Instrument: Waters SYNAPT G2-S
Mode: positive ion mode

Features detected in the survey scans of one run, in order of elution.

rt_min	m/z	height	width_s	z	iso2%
5.85	1096.608	6.6e3	4	-	-
5.85	1035.850	6.5e3	8	-	-
5.85	1098.546	6.4e3	5	-	-
5.85	1108.252	6.1e3	8	-	-
5.85	1096.957	5.3e3	8	-	-
5.87	1176.642	7.5e3	4	-	-
5.87	1045.958	7.4e3	7	-	-
5.87	1098.320	7.4e3	5	-	-
5.87	1107.486	7.0e3	8	-	-
5.87	1037.510	6.9e3	7	-	-
5.87	1045.849	6.3e3	7	-	-
5.87	1045.791	5.8e3	9	-	-
5.87	851.421	5.6e3	7	-	-
5.87	890.917	5.6e3	4	-	-
5.88	983.904	7.8e3	8	-	-
5.88	1098.482	7.7e3	8	-	-
5.88	935.312	7.7e3	7	-	-
5.88	1038.475	5.9e3	5	-	-
5.88	983.447	5.5e3	7	-	-
5.88	1108.429	5.3e3	5	-	-
5.90	890.965	7.2e3	5	3	-
5.90	983.854	6.4e3	7	-	-
5.90	891.536	5.9e3	6	-	-
5.90	1102.723	5.2e3	7	-	-
5.90	1176.771	5.1e3	5	-	-
5.90	1046.407	4.4e3	7	-	-
5.92	986.278	7.9e3	6	-	-
5.95	1037.456	7.4e3	9	-	-
5.95	1099.427	6.4e3	9	-	-
6.15	1112.556	7.1e3	6	-	-
6.15	1101.779	6.3e3	5	-	-
6.15	1169.883	6.1e3	3	-	-
6.15	1166.005	5.2e3	3	-	-
6.15	1169.013	4.2e3	6	-	-
6.15	985.489	2.3e3	7	-	-
6.17	984.960	3.3e3	8	-	-
6.19	1040.627	7.1e3	8	-	-
6.19	1101.723	5.1e3	7	-	-
6.19	985.746	2.9e3	12	-	-
6.19	1166.272	2.6e3	10	-	-
6.19	936.413	1.9e3	12	-	-
6.22	1097.947	7.0e3	9	-	-
6.22	1097.779	6.4e3	7	-	-
6.22	995.277	1.8e3	7	-	-
6.23	985.387	1.6e3	9	-	-
6.25	1166.511	4.0e3	5	-	-
6.25	982.277	2.3e3	9	-	-
6.25	982.382	1.7e3	12	-	-
6.27	202.123	7.6e3	4	-	-
6.27	982.320	1.5e3	11	-	-
6.28	351.214	2.0e3	4	-	-
6.28	1100.892	1.4e3	7	-	-
6.30	985.590	3.3e3	12	-	-
6.32	1040.517	7.8e3	5	-	-
6.32	1036.566	6.7e3	7	-	-
6.32	1040.071	5.6e3	5	-	-
6.32	1101.367	3.8e3	10	-	-
6.32	1097.611	3.3e3	5	-	-
6.32	1100.835	2.8e3	4	-	-
6.32	982.431	1.4e3	9	-	-
6.34	1181.699	8.0e3	14	-	-
6.34	1170.449	6.4e3	8	-	-
6.34	1040.401	4.2e3	17	-	-
6.34	936.262	1.6e3	9	-	-
6.34	984.587	1.3e3	6	-	-
6.35	995.228	2.1e3	17	-	-
6.37	1039.177	8.0e3	3	-	-
6.37	985.430	1.7e3	29	-	-
6.39	1097.802	7.4e3	7	-	-
6.39	1170.510	7.3e3	7	-	-
6.39	1101.054	6.7e3	4	2	-
6.39	1169.506	5.5e3	11	-	-
6.39	1101.892	4.4e3	5	-	-
6.39	1166.076	3.0e3	18	-	-
6.40	1169.131	7.8e3	4	-	-
6.40	402.285	7.3e3	4	-	-
6.40	237.148	7.1e3	5	-	-
6.40	1165.946	5.9e3	6	2	-
6.40	462.267	3.7e3	5	-	-
6.42	480.277	1.5e3	4	-	-
6.42	1169.641	1.0e3	12	-	-
6.44	1039.511	8.1e3	6	-	-
6.44	1040.063	6.2e3	7	-	-
6.44	1166.528	5.3e3	8	-	-
6.44	1040.008	4.7e3	6	-	-
6.44	1040.462	3.5e3	18	-	-
6.46	1181.589	5.8e3	6	-	-
6.46	985.602	2.4e3	12	-	-
6.46	1100.418	2.3e3	18	-	-
6.46	1098.012	1.6e3	14	-	-
6.46	985.004	1.3e3	14	-	-
6.48	1169.252	7.2e3	6	-	-
6.48	1170.636	7.2e3	5	-	-
6.48	1112.250	7.0e3	4	-	-
6.48	1100.948	2.5e3	6	1	-
6.48	982.117	1.7e3	16	-	-
6.48	1100.895	1.6e3	17	-	-
6.50	1036.904	7.4e3	6	-	-
6.50	1168.638	6.2e3	7	-	-
6.50	1181.706	4.6e3	6	-	-
6.50	1097.730	1.9e3	11	-	-
6.52	984.897	3.5e3	9	-	-
6.52	1040.345	3.4e3	9	-	-
6.52	984.799	1.4e3	20	-	-
6.52	1036.575	1.2e3	8	-	-
6.52	1037.122	1.1e3	9	-	-
6.54	1097.550	7.7e3	4	-	-
6.54	1050.400	7.2e3	5	-	-
6.54	1101.777	6.6e3	5	-	-
6.54	1101.485	6.0e3	6	-	-
6.54	1097.621	5.8e3	4	-	-
6.54	1112.308	4.0e3	9	-	-
6.55	1181.893	2.1e3	4	-	-
6.55	1039.287	1.4e3	6	3	-
6.57	985.483	1.9e3	20	-	-
6.59	1101.125	5.7e3	9	-	-
6.59	1170.511	2.1e3	10	-	-
6.59	1181.830	2.0e3	18	-	-
6.59	982.435	1.7e3	5	-	-
6.59	985.060	1.2e3	10	-	-
6.60	1169.134	1.8e3	18	-	-
6.60	1166.076	1.6e3	11	-	-
6.60	982.367	9.0e2	8	-	-
6.62	1112.136	8.0e3	5	-	-
6.62	936.509	8.0e3	7	-	-
6.62	1101.890	7.0e3	7	-	-
6.62	1112.442	5.7e3	6	-	-
6.62	1169.948	2.5e3	8	-	-
6.62	1166.200	2.3e3	10	-	-
6.62	1170.329	2.1e3	22	-	-
6.62	982.175	2.0e3	12	-	-
6.62	982.385	1.9e3	17	-	-
6.62	1039.731	1.1e3	11	-	-
6.62	1169.629	1.1e3	14	-	-
6.64	1181.955	1.3e3	16	-	-
6.64	933.115	1.3e3	11	-	-
6.64	1169.758	1.2e3	4	-	-
6.64	1169.697	1.1e3	6	-	-
6.64	275.091	7.7e2	18	-	-
6.66	1100.658	6.5e3	4	1	-
6.66	982.330	1.9e3	17	-	-
6.66	1169.198	1.9e3	6	-	-
6.66	1181.643	1.2e3	20	-	-
6.66	1036.745	1.0e3	11	-	-
6.67	1169.575	1.7e3	9	-	-
6.67	1166.275	1.6e3	12	-	-
6.67	1182.023	1.5e3	6	-	-
6.67	1170.702	1.3e3	6	-	-
6.69	1112.598	7.3e3	8	-	-
6.69	1112.310	6.6e3	6	-	-
6.69	1097.538	1.9e3	15	-	-
6.69	1097.428	8.1e2	10	-	-
6.71	1050.520	7.0e3	7	-	-
6.71	1039.677	6.4e3	7	-	-
6.71	1036.785	6.2e3	5	-	-
6.71	1100.773	1.5e3	11	-	-
6.71	984.903	1.2e3	22	-	-
6.72	219.136	4.3e3	4	-	-
6.72	1181.765	2.3e3	6	-	-
6.72	1101.430	1.6e3	9	-	-
6.72	982.322	1.4e3	9	-	-
6.75	250.178	1.9e3	5	-	-
6.75	1097.716	1.7e3	10	-	-
6.75	1050.574	1.7e3	19	-	-
6.75	1166.141	1.6e3	24	-	-
6.75	1097.788	1.4e3	7	-	-
6.75	1101.079	1.4e3	8	-	-
6.75	1112.373	8.9e2	8	-	-
6.75	1101.005	8.9e2	9	-	-
6.77	1101.592	7.4e3	5	-	-
6.77	1101.654	5.9e3	5	-	-
6.77	1101.186	4.5e3	7	-	-
6.77	1169.448	1.8e3	21	-	-
6.77	1166.008	9.3e2	16	-	-
6.79	1040.573	1.7e3	6	-	-
6.79	985.536	1.5e3	4	-	-
6.79	353.229	1.4e3	10	-	-
6.79	1170.391	1.3e3	10	-	-
6.79	936.359	1.1e3	8	-	-
6.79	1169.346	8.5e2	19	-	-
6.80	237.148	1.3e3	9	-	-
6.80	1100.538	1.1e3	10	-	-
6.80	985.485	8.6e2	7	-	-
6.80	1100.829	8.3e2	11	-	-
6.80	985.788	8.2e2	10	-	-
6.80	1100.411	7.1e2	17	-	-
6.84	332.152	1.8e3	6	-	-
6.84	1101.718	1.5e3	5	-	-
6.84	1170.268	1.3e3	9	-	-
6.84	165.127	7.4e2	7	-	-
6.86	982.489	9.6e2	12	-	-
6.87	1170.523	9.9e2	9	-	-
6.87	1100.953	6.7e2	12	-	-
6.87	1169.690	5.0e2	10	-	-
6.89	1097.784	1.5e3	9	-	-
6.89	985.806	6.1e2	9	-	-
6.91	1039.673	1.2e3	5	2	-
6.91	1050.571	7.4e2	8	-	-
6.92	1170.136	1.7e3	6	-	-
6.92	1181.769	7.2e2	15	-	-
